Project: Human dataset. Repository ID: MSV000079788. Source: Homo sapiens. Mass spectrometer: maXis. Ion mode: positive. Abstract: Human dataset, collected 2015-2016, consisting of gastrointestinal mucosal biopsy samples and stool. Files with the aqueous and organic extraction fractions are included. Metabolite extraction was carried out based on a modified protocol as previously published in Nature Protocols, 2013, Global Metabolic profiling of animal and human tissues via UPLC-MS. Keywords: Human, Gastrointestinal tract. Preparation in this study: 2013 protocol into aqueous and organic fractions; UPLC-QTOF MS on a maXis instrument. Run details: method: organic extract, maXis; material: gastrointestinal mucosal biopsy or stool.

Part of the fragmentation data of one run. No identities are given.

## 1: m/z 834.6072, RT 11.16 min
104.1092	20
125.0011	29
146.9837	170
184.0754	999
185.0766	39
186.0843	20
222.0884	21
575.5133	25
629.5569	36
649.5291	27
650.5919	33
651.5424	110
652.5436	63
652.5962	24
653.6117	21
687.4854	31
774.5883	31
775.5338	107
776.5352	89
778.6249	22
834.6114	128

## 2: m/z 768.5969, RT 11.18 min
97.1032	30
111.1169	35
121.1035	33
125.0051	36
125.1332	29
131.0881	33
135.1193	28
146.9833	326
147.9858	22
164.0120	33
184.0753	999
185.0778	47
279.2698	43
308.3073	22
339.2932	26
361.2769	47
389.3125	26
561.5390	30
563.5473	189
564.5544	59
565.5571	32
583.5062	28
584.5204	22
585.5283	87
586.5308	49
587.5234	22
627.5418	25
629.5558	26
707.5057	80
708.5069	64
709.5223	473
710.5297	207
711.5303	43
712.5154	35
766.5812	83
768.5959	474

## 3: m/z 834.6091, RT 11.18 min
146.9833	175
184.0755	999
185.0792	68
222.0912	33
265.2657	20
629.5569	58
630.5647	29
650.5944	39
651.5401	142
652.5423	57
652.6113	22
687.4882	21
688.4906	22
774.5927	35
775.5366	121
776.5393	61
832.5899	22
834.6066	138

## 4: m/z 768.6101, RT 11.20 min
97.1049	26
107.0866	26
109.1018	25
121.1037	40
125.0038	45
125.1349	50
135.1208	39
137.1365	25
146.9860	559
147.9865	43
149.1328	25
164.0141	41
184.0784	999
185.0804	59
279.2769	59
289.3033	26
361.2794	52
521.2735	31
561.5397	25
563.5573	249
564.5593	131
565.5641	47
566.5717	31
585.5394	97
586.5413	55
591.3448	24
627.5490	37
628.5510	26
629.5745	26
707.5195	114
708.5184	52
709.5350	509
710.5386	301
711.5456	131
766.5905	94
768.6111	588

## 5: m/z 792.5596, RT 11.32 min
146.9784	63
184.0702	999
185.0723	86
247.2400	25
265.2471	25
267.2632	26
339.2829	37
341.3002	40
352.2798	56
605.5397	423
606.5432	248
607.5461	47
613.5079	23
733.5009	29
737.5234	27

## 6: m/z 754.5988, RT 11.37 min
109.1025	36
121.1043	37
123.1216	55
146.9870	194
149.1391	31
175.1512	31
184.0794	999
185.0815	54
203.1870	37
245.2328	33
271.2526	34
307.3069	39
308.3128	53
335.3380	33
337.2851	67
339.2956	56
361.2896	142
362.2906	62
363.3024	396
364.3076	131
365.3127	43
392.3071	107
393.3162	36
478.3432	30
548.4913	44
569.4731	66
570.4836	36
571.4836	30
573.5018	37
611.5664	39
613.5746	122
614.5824	64
693.4803	32
694.4747	30
695.4967	39
752.5458	57

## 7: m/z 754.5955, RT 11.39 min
95.0873	55
109.1042	57
121.1057	60
129.0591	56
135.1217	62
146.9861	254
161.1367	45
173.1349	47
175.1523	69
184.0782	999
185.0818	93
201.1710	72
271.2527	46
287.2409	45
289.2963	52
292.3119	47
294.3228	121
307.3101	112
332.3029	57
337.2832	52
361.2872	294
362.2892	85
363.2996	387
364.2698	49
364.3032	109
365.3109	59
392.3059	100
448.3335	51
569.4734	121
570.4668	64
573.5001	47
611.5538	52
613.5751	58
614.5768	50
693.4665	96
752.5602	67

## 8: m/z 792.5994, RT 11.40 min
109.1040	45
125.0034	25
146.9860	66
184.0790	999
185.0810	69
186.0832	24
265.2603	48
267.2768	27
339.2985	47
341.3161	39
352.2970	41
353.3030	22
605.5699	518
606.5731	243
607.5748	66
733.5336	22

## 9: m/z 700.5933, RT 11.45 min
121.1058	24
125.0029	22
184.0788	238
252.2754	138
253.2801	28
257.2739	22
264.2766	999
265.2791	196
282.2872	149
283.2894	23
339.2980	60
364.2692	20
502.5136	28
520.5247	134
521.5277	60
682.5820	32

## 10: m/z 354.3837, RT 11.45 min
102.0965	68
123.8729	69
125.0047	129
134.0818	65
137.1024	56
141.9296	71
144.1453	61
148.0891	62
149.0794	50
172.1810	135
177.1658	57
184.0787	386
185.0819	49
199.1555	53
201.1635	53
201.2002	53
214.2580	51
228.2380	47
230.1550	81
231.1603	90
236.2503	46
247.1807	66
254.1452	46
256.2749	46
264.2792	46
265.2766	149
266.2947	46
271.1649	54
284.3004	251
285.3045	47
313.9291	51
326.3844	57
336.2073	47
336.3422	48
340.3745	91
354.3811	999

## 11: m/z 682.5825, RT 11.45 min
110.9499	69
116.1069	104
146.9849	88
151.1495	75
175.1790	91
184.0806	100
191.1996	121
241.0716	65
243.8822	95
244.8268	103
245.2251	106
246.1754	78
256.2744	78
264.2773	171
265.2695	80
266.1159	72
298.0570	75
324.2618	81
328.1032	85
337.2870	65
339.3492	65
340.3683	999
341.3711	450
341.4176	81
342.2960	94
342.3697	185
343.4076	74
345.2149	84
364.2055	81
395.2338	116
408.2058	77
419.2884	80
502.5413	71
512.2757	67
608.3452	72
679.4962	65

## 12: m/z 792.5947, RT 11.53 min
95.0872	22
125.0035	21
135.1209	22
146.9848	49
149.1366	30
184.0785	999
185.0811	53
238.0927	22
265.2599	39
267.2767	54
339.2987	34
341.3149	35
352.2949	46
605.5671	580
605.6497	27
606.5710	305
607.5745	80
733.5282	36
737.5443	25
792.6048	22

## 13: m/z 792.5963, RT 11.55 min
111.1188	22
125.0033	27
135.1194	23
146.9867	65
184.0785	999
185.0822	61
224.1101	22
238.0896	30
247.2476	25
265.2609	48
267.2748	27
339.2998	35
341.3134	44
352.2926	50
353.2982	24
604.5577	25
605.5682	582
606.5704	310
607.5766	79
613.5370	21
733.5369	25

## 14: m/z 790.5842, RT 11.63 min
109.1037	21
111.1196	21
125.0025	41
135.1213	27
146.9855	53
184.0788	999
185.0822	108
186.0833	24
238.0901	20
265.2598	60
267.2757	20
339.3016	37
341.3141	57
352.2950	57
354.3127	20
603.5547	33
604.5565	25
605.5692	572
606.5724	261
607.5746	61
733.5369	27
787.6285	30
788.6349	33

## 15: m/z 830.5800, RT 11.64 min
125.0026	28
146.9859	184
184.0788	999
185.0819	50
304.1010	57
329.1237	30
363.1158	31
376.1253	35
388.1966	27
489.3718	26
500.3283	56
505.3660	49
513.2759	21
559.3438	20
613.3680	25
623.5239	26
629.3637	28
645.5064	105
646.5090	53
647.5076	22
672.4425	30
769.5019	79
770.5052	40
828.5781	87
830.5852	32

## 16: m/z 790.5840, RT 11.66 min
95.0882	31
111.1195	20
125.0030	22
135.1210	31
184.0789	999
185.0822	96
265.2610	65
267.2772	36
339.2980	55
341.3155	34
352.2948	55
603.5547	34
604.5550	25
605.5688	634
606.5738	312
607.5753	58
733.5345	32
787.6275	40
788.6349	34

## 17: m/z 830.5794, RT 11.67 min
125.0032	29
146.9857	173
184.0790	999
185.0827	53
245.0283	25
304.1011	64
329.1237	21
376.1253	23
388.1983	39
441.2506	22
489.3710	49
500.3262	35
505.3700	37
572.3508	29
623.5210	34
645.5050	193
646.5085	97
647.5118	25
769.5028	119
770.5057	93
771.5145	25
828.5778	151
830.5819	23

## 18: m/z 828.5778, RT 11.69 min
125.0020	24
146.9857	280
184.0788	999
185.0812	58
304.1017	54
305.0557	23
318.1208	21
329.1201	27
376.1238	37
388.1974	32
441.2536	27
465.2558	22
489.2541	23
489.3714	48
500.3240	31
501.2698	26
501.3258	20
505.3642	37
559.3420	24
572.3521	24
613.3693	42
623.5229	75
624.5224	23
645.5052	339
646.5066	146
647.5118	49
672.4444	32
769.5004	208
770.5025	111
771.5026	29
828.5744	206

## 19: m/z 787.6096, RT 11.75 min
184.0749	999
185.0776	150
186.0786	54
605.5542	120
606.5582	41
784.5844	31

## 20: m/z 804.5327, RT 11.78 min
146.9779	180
184.0692	999
185.0715	38
222.0843	22
599.4899	46
621.4696	123
622.4724	47
745.4587	89
746.4609	35
804.5330	106

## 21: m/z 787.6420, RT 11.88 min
184.0823	999
185.0852	120
186.0862	31
265.2661	24
352.3020	27
605.5791	212
606.5848	48
784.6161	24
787.6408	22

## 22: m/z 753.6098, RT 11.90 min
109.1025	34
125.0036	46
146.9852	104
184.0794	999
185.0830	49
269.2377	28
361.2847	90
362.2884	49
363.2995	92
364.3032	24
365.3185	23
392.3064	40
530.5484	20
570.5402	182
571.5449	60
611.5565	34
613.5710	23
694.5380	118
695.5388	108
696.5418	32
753.6127	122

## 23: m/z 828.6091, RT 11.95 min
125.0057	41
146.9909	198
184.0860	999
185.0888	94
623.5524	38
645.5306	166
646.5345	72
647.5475	28
769.5344	117
770.5400	48
771.5305	30
828.6078	155

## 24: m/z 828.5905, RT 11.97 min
125.0054	25
146.9892	164
184.0823	999
185.0853	46
284.0102	22
623.5349	35
624.5331	22
645.5153	214
646.5195	82
647.5232	37
769.5116	137
770.5226	64
771.5162	27
828.5890	148

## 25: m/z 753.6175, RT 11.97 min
107.0913	31
109.1050	50
135.1221	42
137.1375	30
138.0609	47
146.9890	225
184.0818	999
185.0859	49
186.0829	30
203.1841	54
294.3232	30
307.3114	65
308.3154	31
330.2952	30
337.2906	33
361.2924	202
362.2930	106
363.3073	155
389.3196	33
392.3096	49
393.3065	34
441.2593	32
549.5095	75
570.5487	138
571.4971	78
571.5515	67
572.4960	35
573.5096	30
610.5550	34
611.5666	53
613.5936	45
694.5430	160
695.4966	128
695.5458	53
696.4952	44
753.6187	76

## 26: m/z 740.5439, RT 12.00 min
95.0860	31
111.1173	21
119.0878	20
121.1032	21
123.1226	27
125.0036	31
135.0847	21
135.1217	21
137.1378	25
146.9864	31
147.1169	29
166.0697	21
167.1922	27
184.0787	999
185.0824	46
185.1381	24
186.0846	21
201.1687	25
203.1846	41
204.1856	50
239.2419	50
257.2516	22
264.2772	46
265.2593	30
313.2830	291
314.2851	70
330.2873	66
339.2963	30
361.2869	48
599.5195	530
600.5245	275
601.5300	45
603.5486	28
605.5880	27
683.5143	24

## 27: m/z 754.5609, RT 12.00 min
95.0886	24
107.0894	24
119.0865	39
121.1058	46
123.1222	24
125.0028	32
135.1197	40
137.1325	23
146.9857	439
184.0786	999
185.0823	31
203.1806	39
307.3094	40
337.2776	45
338.2832	30
361.2869	140
362.2862	51
363.2983	103
389.3184	35
392.3012	51
393.3082	33
549.5026	129
550.5065	72
570.5361	128
571.4859	200
571.5414	58
572.4904	92
573.5045	43
614.5829	58
615.5814	27
694.5318	83
695.4818	238
696.4846	78
697.5380	35
752.5773	25
754.5584	234

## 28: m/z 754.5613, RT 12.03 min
109.1043	29
135.1200	27
146.9859	700
147.9892	28
151.1514	22
175.1518	25
184.0789	999
185.0791	33
203.1889	45
237.2276	22
239.2431	39
294.3211	22
307.3114	56
337.2826	26
361.2842	104
363.2995	41
364.2992	43
392.3077	49
413.2185	24
439.2380	43
441.2496	34
549.5039	212
550.5111	92
570.5364	96
570.7944	22
571.4860	330
572.4901	179
572.5674	22
573.4954	28
611.5500	29
612.5627	26
694.5347	93
695.4842	272
696.4867	117
697.4903	52
754.5602	364

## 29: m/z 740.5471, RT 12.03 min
105.0734	24
107.0885	23
109.1035	35
119.0873	28
121.1040	20
123.1204	37
125.0028	45
131.0895	35
146.9849	43
164.0124	24
165.1671	21
184.0796	999
185.0827	69
185.1374	25
186.0842	29
203.1880	49
239.2410	44
264.2771	24
287.2520	21
311.2666	20
313.2834	290
314.2887	42
330.2871	51
337.2818	21
361.2808	35
367.2939	25
454.3026	24
599.5209	649
600.5244	259
600.5829	36
601.5282	60
603.5536	60
684.5261	24

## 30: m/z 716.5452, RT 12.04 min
95.0903	23
97.0688	22
97.1034	24
107.0896	40
109.1047	67
111.0861	32
123.1203	43
124.1265	24
151.1534	39
152.1163	26
153.1357	40
164.0893	27
184.0786	879
186.0877	25
239.2432	95
246.2429	23
263.2484	31
265.8535	24
282.2842	40
308.2980	45
313.2805	53
327.1392	23
337.2862	54
338.2946	24
339.2978	139
340.3018	37
341.3322	22
378.2840	43
428.2378	27
575.5209	999
576.5242	396
576.6665	25
577.5366	173
577.6074	37
578.5353	58
579.5543	38

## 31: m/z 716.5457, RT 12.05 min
95.0880	39
107.0901	27
109.1037	74
121.1056	26
123.1178	26
125.0043	32
133.1050	28
135.1212	26
138.1405	25
163.1550	31
184.0791	558
185.0822	27
233.2327	29
239.2461	65
247.2510	38
263.2433	85
282.2867	20
293.2927	27
306.2874	46
307.2940	26
308.3057	22
313.2854	47
314.2906	37
337.2768	42
339.3006	113
375.2216	33
378.2832	25
418.2790	24
575.5215	999
576.5252	358
577.5308	128
578.5403	40

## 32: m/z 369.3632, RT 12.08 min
93.0733	185
95.0908	195
105.0732	193
107.0884	118
109.1040	299
111.1177	143
119.0901	133
123.1193	107
125.0041	165
131.0905	420
133.1064	282
135.1216	272
136.1213	269
145.1061	329
147.1220	999
148.1278	107
149.1350	203
152.1584	116
153.0055	129
159.1195	106
160.1237	111
161.1373	447
163.1506	223
174.9979	109
175.1534	143
188.1066	118
194.1994	119
205.1979	180
215.1891	166
216.1896	104
217.2012	170
243.2115	102
245.2332	111
299.2886	114
327.2835	123
369.3666	480

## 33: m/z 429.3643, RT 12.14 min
121.0973	24
135.0761	57
137.0935	71
139.0714	36
149.0927	127
158.1060	31
159.1129	40
163.1080	185
164.1077	41
165.0876	999
166.0907	128
173.0923	25
173.1297	65
175.1070	63
176.0780	45
177.0876	225
177.1204	41
178.0911	30
179.1020	41
187.1054	62
189.1225	25
191.1033	111
192.1052	35
201.1229	62
203.1015	27
205.1181	204
206.1231	28
215.1416	25
219.1346	118
233.1484	61
247.1618	56
275.1956	28
289.2106	28
317.2401	27
331.2563	42
429.3630	156

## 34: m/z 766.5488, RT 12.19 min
124.9998	27
184.0756	999
185.0788	109
186.0800	21
203.1826	28
265.2523	22
339.2935	116
340.2967	28
361.2753	21
625.5273	239
626.5302	95
627.5344	31
763.6083	21

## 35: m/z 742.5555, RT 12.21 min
95.0870	26
97.1017	22
109.1035	26
121.1023	42
123.1189	20
135.1176	35
184.0771	999
185.0808	81
247.2503	25
263.2418	34
265.2571	35
266.2636	22
306.2857	24
337.2805	45
339.2934	34
599.5190	22
601.5316	487
602.5350	258
603.5421	60
604.5491	43
605.5643	91

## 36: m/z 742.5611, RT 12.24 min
95.0864	37
107.0871	22
109.1045	48
121.1041	24
123.1205	44
125.0048	35
135.1210	42
146.9833	24
147.1187	29
149.1365	21
155.0131	35
161.1389	35
175.1498	22
184.0789	999
185.0801	36
245.2327	24
263.2450	66
265.2598	78
306.2874	67
308.3040	31
309.3018	25
337.2844	47
338.2888	25
339.3004	28
600.5225	24
601.5366	625
602.5401	339
603.5485	130
604.5574	60
605.5671	110

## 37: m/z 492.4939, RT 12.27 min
88.1177	87
103.0313	63
105.0711	88
118.9779	64
124.1145	84
138.1148	68
156.1766	71
184.0808	120
197.9768	85
206.7566	54
224.2114	68
224.2439	101
226.2340	58
228.2326	80
236.2451	945
236.2876	64
237.2519	259
238.2503	75
238.9566	62
243.1880	87
252.2744	225
253.2815	74
254.2574	213
255.2596	59
264.2788	999
265.2798	298
282.2881	159
299.2877	76
318.3305	84
320.3835	59
331.9283	70
355.3387	53
378.6990	64
379.3879	60
462.4909	67
492.4913	103

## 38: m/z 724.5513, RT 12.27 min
95.0880	59
105.0724	47
107.0897	49
119.0881	65
121.1048	83
123.1203	34
129.0606	34
131.0904	53
133.1062	60
135.1206	39
145.1100	71
155.0152	35
157.1072	50
159.1204	37
175.1529	69
177.1646	37
184.0789	787
185.0822	157
186.0823	64
197.1252	33
203.1854	159
204.1911	53
266.2912	125
269.2365	62
279.2756	154
280.2839	54
287.2482	38
330.2882	67
361.2859	999
362.2887	297
363.2925	50
364.2725	353
365.2771	59
420.3024	36
583.5281	92
584.5286	62

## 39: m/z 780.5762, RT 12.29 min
125.0028	23
146.9860	264
184.0791	999
185.0819	35
575.5201	85
576.5240	29
597.5034	161
598.5078	65
721.5010	121
722.5018	52
780.5758	149

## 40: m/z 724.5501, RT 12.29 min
95.0882	36
107.0883	39
109.1041	38
119.0882	64
121.1040	70
129.0593	35
131.0889	43
133.1054	66
135.1213	45
147.1211	50
149.1371	29
157.1051	30
161.1377	31
163.1533	27
171.1210	40
175.1174	36
175.1537	32
184.0791	486
185.0830	59
185.1373	51
189.1698	27
201.1696	29
203.1854	144
266.2908	126
269.2353	49
270.2363	29
279.2766	182
280.2791	39
287.2459	34
330.2896	56
361.2850	999
362.2886	220
364.2719	260
365.2751	79
583.5289	81
584.5276	44
